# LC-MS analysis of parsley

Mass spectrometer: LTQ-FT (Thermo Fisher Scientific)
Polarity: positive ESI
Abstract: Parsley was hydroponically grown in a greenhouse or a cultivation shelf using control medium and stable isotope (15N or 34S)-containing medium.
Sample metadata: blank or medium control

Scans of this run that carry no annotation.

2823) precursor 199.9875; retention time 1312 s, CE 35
    158.9221=999
    111.0746=47
    182.1825=35
    83.0271=23

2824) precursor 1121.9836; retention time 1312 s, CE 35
    990.2271=999
    890.2122=397
    878.1124=187
    991.1919=136
    778.1555=123
    879.0563=70
    779.2276=56
    646.3209=51
    667.3483=50
    654.4015=49
    746.2568=36
    665.6201=33
    891.2607=32
    790.2581=32
    766.2028=31
    534.2960=29
    766.9956=27
    678.3801=23
    758.0483=23
    858.1909=23
    555.2692=21
    443.3232=21

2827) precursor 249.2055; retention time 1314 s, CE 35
    172.9837=999
    231.0294=400
    114.9151=279
    174.9922=131
    117.0460=95
    203.0564=86
    193.0478=59
    208.9501=57
    220.9697=50
    133.1073=41
    205.1249=38
    191.1397=35
    232.8537=30
    208.1800=28

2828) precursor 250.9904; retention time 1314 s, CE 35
    232.9518=999
    209.9466=339
    209.0101=270
    174.9288=244
    234.7807=180
    174.2108=124
    227.9084=121
    226.7628=118
    180.0356=115
    136.1175=94
    205.1150=55
    230.2205=55
    116.9758=46
    231.8052=37
    235.8734=34
    193.0112=33
    137.0432=28
    151.0645=21
    223.8824=21

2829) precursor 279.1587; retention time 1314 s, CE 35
    205.0533=999
    237.8563=550
    148.9759=412
    167.0197=301
    261.0981=260
    236.9501=86
    233.0760=67
    201.1575=38
    235.0599=33

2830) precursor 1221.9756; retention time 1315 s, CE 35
    1090.2029=999
    990.1973=390
    978.1223=281
    890.1389=136
    877.8768=87
    979.0580=65
    1091.1654=62
    777.9186=62
    991.1530=53
    1069.9999=50
    666.1523=40
    1185.9485=32
    958.2202=30
    543.2433=26
    846.0973=25
    878.5050=25
    433.8502=24
    879.4454=23

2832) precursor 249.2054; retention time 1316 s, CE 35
    173.1355=999
    114.9224=410
    230.9354=270
    193.0530=129
    208.0586=76
    116.9197=71
    202.9002=56
    234.1591=35

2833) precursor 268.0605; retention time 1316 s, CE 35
    212.1821=999
    249.8907=230
    252.1068=81
    226.9385=59
    262.1964=53
    225.1058=33
    238.0124=29
    239.7779=27
    196.9269=26

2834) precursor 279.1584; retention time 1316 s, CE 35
    204.9903=999
    237.8988=396
    261.0271=293
    148.9943=267
    166.9916=249
    237.2330=112
    235.9328=63
    201.1226=52
    251.1066=36
    193.0818=34
    233.1574=32
    234.9474=30

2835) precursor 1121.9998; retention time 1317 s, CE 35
    990.1571=999
    890.1254=580
    878.1674=434
    991.2791=190
    778.2593=103
    779.0870=95
    758.1290=72
    767.2463=62
    879.1658=61
    891.0884=56
    766.0032=51
    1091.2979=43
    790.1861=40
    876.1102=37
    1008.5764=35
    443.3113=35
    858.1393=32
    553.8945=32
    1101.8662=31
    679.3090=31
    667.1727=31
    746.1978=24
    566.4918=23
    877.5454=22

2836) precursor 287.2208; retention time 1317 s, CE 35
    269.1625=999
    225.1236=475
    269.9769=272
    199.0810=218
    259.2536=206
    245.9678=196
    188.9097=169
    125.0472=142
    244.8904=138
    223.1076=134
    175.0398=127
    243.0843=116
    217.1289=105
    241.0560=105
    171.1712=104
    191.0611=102
    271.0467=100
    251.8031=89
    159.0452=88
    186.8305=87
    258.3048=77
    185.1222=77
    156.2062=64
    250.9475=64
    228.9933=63
    161.0591=54
    206.9175=49
    273.1608=49

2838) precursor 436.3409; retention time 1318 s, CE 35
    390.9554=999
    279.2246=36
    148.9480=23
    417.9503=23
    394.7005=23
